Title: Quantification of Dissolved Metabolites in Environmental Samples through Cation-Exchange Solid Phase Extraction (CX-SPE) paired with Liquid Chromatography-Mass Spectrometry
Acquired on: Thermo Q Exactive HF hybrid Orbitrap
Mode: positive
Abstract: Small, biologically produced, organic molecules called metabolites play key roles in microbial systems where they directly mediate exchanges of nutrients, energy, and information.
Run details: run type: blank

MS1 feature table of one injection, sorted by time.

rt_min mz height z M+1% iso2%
10.34 141.114 1.9e4 - - -
10.34 134.071 1.9e4 - - -
10.34 229.119 1.6e4 - - -
10.35 441.271 7.7e4 - - -
10.35 136.021 4.5e4 - - -
10.35 399.347 2.2e4 - - -
10.35 158.097 1.6e4 - - -
10.37 106.053 5.3e4 - - -
10.37 145.986 3.2e4 - - -
10.37 195.088 1.9e4 - - -
10.37 154.087 1.6e4 - - -
10.37 105.954 1.5e4 - - -
10.39 68.050 1.8e4 - - -
10.39 88.022 1.7e4 - - -
10.42 456.027 8.6e4 - - -
10.42 96.064 6.2e4 - - -
10.42 286.249 3.0e4 - - -
10.42 680.995 1.8e4 - - -
10.43 133.063 2.7e4 - - -
10.43 91.095 2.3e4 - - -
10.43 140.986 1.6e4 - - -
10.43 407.050 1.5e4 - - -
10.43 136.994 1.5e4 - - -
10.47 352.047 3.5e4 - - -
10.47 67.030 1.7e4 - - -
10.47 89.108 1.7e4 - - -
10.47 382.877 1.4e4 - - -
10.48 431.014 1.1e5 - - -
10.48 124.041 3.3e4 - - -
10.48 175.098 2.4e4 - - -
10.48 128.071 1.7e4 - - -
10.48 114.055 1.7e4 - - -
10.48 205.068 1.5e4 - - -
10.48 135.044 1.5e4 - - -
10.50 103.956 2.4e4 - - -
10.50 232.062 2.1e4 - - -
10.50 76.076 2.1e4 - - -
10.50 137.071 1.6e4 - - -
10.50 136.076 1.4e4 - - -
10.51 97.065 1.5e4 - - -
10.53 515.988 1.7e4 - - -
10.55 121.029 2.0e4 - - -
10.58 202.180 1.6e4 - - -
10.58 77.039 1.6e4 - - -
10.59 133.063 2.7e4 - - -
10.59 115.051 2.1e4 - - -
10.59 369.102 2.0e4 - - -
10.59 160.108 1.9e4 - - -
10.59 398.125 1.5e4 - - -
10.61 148.112 1.8e4 - - -
10.61 185.165 1.6e4 - - -
10.61 237.076 1.5e4 - - -
10.63 156.077 9.5e4 - - -
10.63 89.072 8.9e4 - - -
10.63 154.098 8.8e4 - - -
10.63 131.082 7.7e4 - - -
10.63 128.082 7.3e4 - - -
10.63 117.066 7.1e4 - - -
10.63 151.098 6.6e4 - - -
10.63 153.114 6.5e4 - - -
10.63 142.098 5.9e4 - - -
10.63 116.082 5.5e4 - - -
10.63 150.103 5.4e4 - - -
10.63 137.082 5.3e4 - - -
10.63 168.113 5.3e4 - - -
10.63 128.118 5.2e4 - - -
10.63 169.109 5.1e4 - - -
10.63 145.097 5.1e4 - - -
10.63 100.087 4.9e4 - - -
10.63 89.035 4.7e4 - - -
10.63 117.103 4.4e4 - - -
10.63 155.093 4.3e4 - - -
10.63 144.113 4.2e4 - - -
10.63 140.118 4.0e4 - - -
10.63 99.067 3.8e4 - - -
10.63 123.067 3.7e4 - - -
10.63 139.098 3.5e4 - - -
10.63 193.109 3.5e4 - - -
10.63 170.092 3.5e4 - - -
10.63 152.118 3.4e4 - - -
10.63 158.093 3.2e4 - - -
10.63 181.109 3.1e4 - - -
10.63 183.124 3.1e4 - - -
10.63 141.077 3.1e4 - - -
10.63 184.108 3.0e4 - - -
10.63 179.093 2.8e4 - - -
10.63 170.129 2.8e4 - - -
10.63 202.109 2.4e4 - - -
10.63 178.108 2.4e4 - - -
10.63 164.093 2.2e4 - - -
10.63 141.066 2.2e4 - - -
10.63 127.062 2.1e4 - - -
10.63 167.129 2.1e4 - - -
10.63 177.114 1.9e4 - - -
10.63 101.035 1.9e4 - - -
10.63 159.113 1.8e4 - - -
10.63 127.050 1.8e4 - - -
10.63 153.102 1.7e4 - - -
10.63 132.056 1.6e4 - - -
10.64 180.982 2.1e4 - - -
10.64 137.107 1.7e4 - - -
10.64 412.993 1.5e4 - - -
10.67 447.692 5.7e4 2 55 -
10.67 396.395 5.0e4 - - -
10.67 467.147 3.6e4 - - -
10.67 209.013 2.8e4 - - -
10.67 221.017 2.2e4 - - -
10.67 136.076 1.8e4 - - -
10.67 182.190 1.6e4 - - -
10.69 370.963 3.6e4 - - -
10.69 235.913 2.4e4 - - -
10.69 133.063 2.3e4 - - -
10.69 407.050 1.5e4 - - -
10.69 146.154 1.5e4 - - -
10.71 106.053 5.2e4 - - -
10.72 112.040 1.7e4 - - -
10.75 139.050 2.6e4 - - -
10.75 430.023 2.4e4 - - -
10.75 147.984 1.6e4 - - -
10.75 138.055 1.5e4 - - -
10.77 90.056 3.7e4 - - -
10.77 269.035 1.6e4 - - -
10.77 135.102 1.5e4 - - -
10.77 157.134 1.5e4 - - -
10.79 167.154 2.3e4 - - -
10.80 144.081 1.6e4 - - -
10.80 97.065 1.4e4 - - -
10.82 105.045 8.0e4 - - -
10.82 250.178 2.3e4 - - -
10.82 266.173 2.3e4 - - -
10.82 115.964 2.0e4 - - -
10.82 475.705 1.9e4 - - -
10.82 428.276 1.6e4 - - -
10.82 135.067 1.5e4 - - -
10.82 120.081 1.5e4 - - -
10.84 397.398 1.8e4 - - -
10.84 396.916 1.7e4 - - -
10.84 135.055 1.5e4 - - -
10.85 352.260 1.6e4 - - -
10.92 209.043 8.2e4 - - -
10.92 181.034 7.7e4 - - -
10.92 140.034 2.8e4 - - -
10.92 133.063 2.2e4 - - -
10.93 105.045 8.8e4 - - -
10.93 157.134 1.9e4 - - -
10.93 128.071 1.4e4 - - -
10.95 369.101 1.7e4 - - -
10.98 316.189 2.2e4 - - -
11.00 291.069 2.1e4 - - -
11.00 246.134 1.8e4 - - -
11.00 245.150 1.4e4 - - -
11.08 105.045 7.7e4 - - -
11.08 156.991 3.8e4 - - -
11.08 133.064 2.5e4 - - -
11.08 336.862 1.7e4 - - -
11.08 335.158 1.6e4 - - -
11.09 193.002 5.8e4 - - -
11.09 179.065 3.4e4 - - -
11.09 134.118 1.8e4 - - -
11.09 158.986 1.5e4 - - -
11.09 256.984 1.5e4 - - -
11.09 127.050 1.5e4 - - -
11.11 176.103 2.1e4 - - -
11.11 322.910 1.8e4 - - -
11.11 200.968 1.7e4 - - -
11.13 218.936 5.6e4 - - -
11.13 245.079 5.0e4 - - -
11.17 276.895 2.0e4 - - -
11.17 222.113 1.7e4 - - -
11.17 198.185 1.6e4 - - -
11.21 400.888 4.8e4 - - -
11.21 252.940 1.7e4 - - -
11.22 140.959 4.9e4 - - -
11.22 722.510 1.9e4 - - -
11.22 132.077 1.6e4 - - -
11.24 356.881 2.8e4 - - -
11.24 338.870 1.8e4 - - -
11.29 365.106 5.1e4 - - -
11.29 382.877 2.1e4 - - -
11.29 452.881 1.9e4 - - -
11.29 180.102 1.7e4 - - -
11.29 378.863 1.5e4 - - -
11.30 278.903 8.0e4 - - -
11.30 294.952 6.6e4 - - -
11.30 300.885 4.1e4 - - -
11.30 208.934 2.7e4 - - -
11.30 242.223 2.3e4 - - -
11.30 335.978 1.8e4 - - -
11.30 209.154 1.6e4 - - -
11.34 240.918 2.1e4 - - -
11.37 137.071 1.4e4 - - -
11.39 196.082 2.0e4 - - -
11.39 120.081 1.8e4 - - -
11.39 201.037 1.6e4 - - -
11.39 85.051 1.6e4 - - -
11.39 150.091 1.5e4 - - -
11.40 105.045 8.0e4 - - -
11.40 112.062 7.6e4 - - -
11.40 96.056 5.1e4 - - -
11.40 120.056 3.7e4 - - -
11.40 86.097 2.1e4 - - -
11.40 97.051 2.0e4 - - -
11.40 144.081 1.9e4 - - -
11.40 135.067 1.7e4 - - -
11.40 186.953 1.6e4 - - -
11.40 134.097 1.5e4 - - -
11.40 135.055 1.5e4 - - -
11.42 314.018 3.3e4 - - -
11.42 202.180 1.6e4 - - -
11.42 116.028 1.5e4 - - -
11.43 106.066 1.9e4 - - -
11.43 160.023 1.5e4 - - -
11.45 137.082 1.5e4 - - -
11.48 161.129 4.9e4 - - -
11.48 70.041 1.9e4 - - -
11.48 381.110 1.5e4 - - -
11.48 153.102 1.5e4 - - -
11.50 148.061 3.2e4 - - -
11.50 275.278 1.8e4 - - -
11.50 113.046 1.7e4 - - -
11.50 202.934 1.6e4 - - -
11.51 353.207 1.4e4 - - -
11.53 162.103 1.5e4 - - -
11.57 397.020 2.1e4 - - -
11.57 135.102 1.6e4 - - -
11.58 229.199 2.0e4 - - -
11.58 149.060 1.6e4 - - -
11.60 164.107 1.6e4 - - -
11.61 375.038 3.4e4 - - -
11.61 316.015 1.6e4 - - -
11.61 217.107 1.6e4 - - -
11.61 222.950 1.5e4 - - -
11.63 412.390 6.8e4 - - -
11.63 146.093 5.1e4 - - -
11.63 122.060 1.4e4 - - -
11.66 304.176 1.5e4 - - -
11.66 97.065 1.5e4 - - -
11.66 274.057 1.4e4 - - -
11.68 166.975 7.8e4 - - -
11.70 154.098 1.5e4 - - -
11.71 106.053 3.9e4 - - -
11.71 467.988 2.1e4 - - -
11.75 176.140 1.5e4 - - -
11.76 214.984 2.6e4 - - -
11.76 108.081 1.5e4 - - -
11.78 252.025 5.5e4 - - -
11.81 372.190 2.6e4 - - -
11.83 157.170 2.0e4 - - -
11.84 106.053 3.9e4 - - -
11.84 317.997 2.3e4 - - -
11.84 141.114 1.6e4 - - -
11.84 387.087 1.5e4 - - -
11.86 256.059 5.8e4 - - -
11.86 402.017 3.9e4 - - -
11.86 377.146 3.6e4 - - -
11.86 290.884 3.0e4 - - -
11.86 357.990 2.4e4 - - -
11.86 132.077 1.9e4 - - -
11.86 419.982 1.9e4 - - -
11.91 133.064 2.4e4 - - -
11.91 103.051 1.7e4 - - -
11.92 318.900 4.5e4 - - -
11.92 356.856 1.8e4 - - -
11.92 160.901 1.5e4 - - -
11.94 292.876 5.7e4 - - -
11.94 380.900 1.7e4 - - -
11.94 424.024 1.5e4 - - -
11.96 362.023 7.5e4 - - -
11.96 228.902 1.5e4 - - -
11.98 296.053 8.1e4 - - -
12.03 129.957 2.9e4 - - -
12.03 340.042 1.8e4 - - -
12.04 446.846 2.1e4 - - -
12.04 137.107 1.5e4 - - -
12.06 340.882 7.1e4 - - -
12.06 226.937 4.6e4 - - -
12.06 380.875 3.4e4 - - -
12.06 402.883 2.8e4 - - -
12.07 133.063 1.6e4 - - -
12.07 424.864 1.5e4 - - -
12.09 292.908 3.2e4 - - -
12.09 360.150 2.8e4 - - -
12.09 294.874 2.3e4 - - -
12.09 202.922 2.0e4 - - -
12.09 130.958 1.9e4 - - -
12.09 398.841 1.8e4 - - -
12.09 208.939 1.5e4 - - -
12.09 270.885 1.5e4 - - -
12.11 268.893 1.5e4 - - -
12.13 226.905 3.6e4 - - -
12.14 250.892 4.8e4 - - -
12.14 230.917 3.7e4 - - -
12.14 186.912 2.9e4 - - -
12.14 184.920 2.9e4 - - -
12.14 358.880 1.7e4 - - -
12.16 296.918 3.5e4 - - -
12.16 452.322 1.5e4 - - -
12.21 146.926 2.2e4 - - -
12.21 120.941 1.5e4 - - -
12.22 332.869 2.5e4 - - -
12.22 397.398 1.6e4 - - -
12.22 230.150 1.5e4 - - -
12.26 105.045 6.7e4 - - -
12.32 186.944 7.7e4 - - -
12.36 105.045 6.7e4 - - -
12.36 78.956 4.4e4 - - -
12.36 143.118 2.6e4 - - -
12.39 274.057 1.5e4 - - -
12.45 192.138 3.4e4 - - -
12.47 313.996 1.9e4 - - -
12.47 335.978 1.6e4 - - -
12.47 162.929 1.5e4 - - -
12.59 142.004 1.6e4 - - -
12.62 105.045 6.8e4 - - -
12.64 483.110 8.8e4 - - -
12.64 435.105 6.7e4 - - -
12.64 461.129 6.6e4 - - -
12.64 457.087 2.6e4 - - -
12.64 379.150 2.4e4 - - -
12.64 374.195 2.3e4 - - -
12.64 406.203 1.9e4 - - -
12.64 131.163 1.9e4 - - -
12.64 497.095 1.5e4 - - -
12.64 122.060 1.4e4 - - -
12.65 588.233 4.9e4 - - -
12.65 398.125 3.4e4 - - -
12.65 89.042 2.6e4 - - -
12.65 437.101 2.0e4 - - -
12.67 505.094 2.7e4 - - -
12.67 587.249 2.6e4 2 80 -
12.67 133.064 2.1e4 - - -
12.67 117.103 1.6e4 - - -
12.67 629.092 1.5e4 - - -
12.69 337.154 4.5e4 - - -
12.69 393.120 3.9e4 - - -
12.69 543.162 2.6e4 - - -
12.69 215.089 1.9e4 - - -
12.70 378.111 3.2e4 - - -
12.70 521.180 2.2e4 - - -
12.70 355.021 1.6e4 - - -
12.72 333.039 2.1e4 - - -
12.74 167.023 1.1e5 - - -
12.74 228.998 8.6e4 - - -
12.74 127.025 2.9e4 - - -
12.74 246.964 2.3e4 - - -
12.75 173.031 9.3e4 - - -
12.75 294.969 5.0e4 - - -
12.75 334.961 2.3e4 - - -
12.75 184.980 2.3e4 - - -
12.75 400.093 2.0e4 - - -
12.75 204.979 2.0e4 - - -
12.75 90.055 1.5e4 - - -
12.75 318.301 1.5e4 - - -
12.77 216.995 4.7e4 - - -
12.80 238.977 2.5e4 - - -
12.80 162.929 1.6e4 - - -
12.85 180.109 1.7e4 - - -
12.89 120.941 1.6e4 - - -
12.90 105.045 5.7e4 - - -
12.94 402.883 2.1e4 - - -
12.95 380.874 2.0e4 - - -
12.95 402.016 1.9e4 - - -
12.95 432.238 1.6e4 - - -
12.95 332.869 1.6e4 - - -
12.95 294.874 1.5e4 - - -
12.97 292.876 4.0e4 - - -
12.97 140.959 3.9e4 - - -
12.97 202.934 1.9e4 - - -
12.97 235.913 1.5e4 - - -
12.99 120.973 3.7e4 - - -
12.99 240.918 2.0e4 - - -
12.99 61.042 1.8e4 - - -
13.04 137.071 1.8e4 - - -
13.14 107.061 3.4e4 - - -
13.14 292.908 2.3e4 - - -
13.14 144.081 2.0e4 - - -
13.14 85.051 1.7e4 - - -
13.14 135.067 1.7e4 - - -
13.14 178.993 1.6e4 - - -
13.14 106.066 1.6e4 - - -
13.15 112.062 6.9e4 - - -
13.15 96.056 5.2e4 - - -
13.15 278.903 2.9e4 - - -
13.15 97.051 2.2e4 - - -
13.15 84.081 1.9e4 - - -
13.15 134.097 1.5e4 - - -
13.17 120.056 3.3e4 - - -
13.17 70.041 2.4e4 - - -
13.17 108.045 1.7e4 - - -
13.17 115.051 1.5e4 - - -
13.20 126.970 2.0e4 - - -
13.20 158.097 1.4e4 - - -
13.27 105.045 6.8e4 - - -
13.27 242.223 2.1e4 - - -
13.28 218.936 3.0e4 - - -
13.28 300.885 2.5e4 - - -
13.28 154.098 1.6e4 - - -
13.31 140.986 4.5e4 - - -
13.33 142.004 1.5e4 - - -
13.38 136.076 1.5e4 - - -
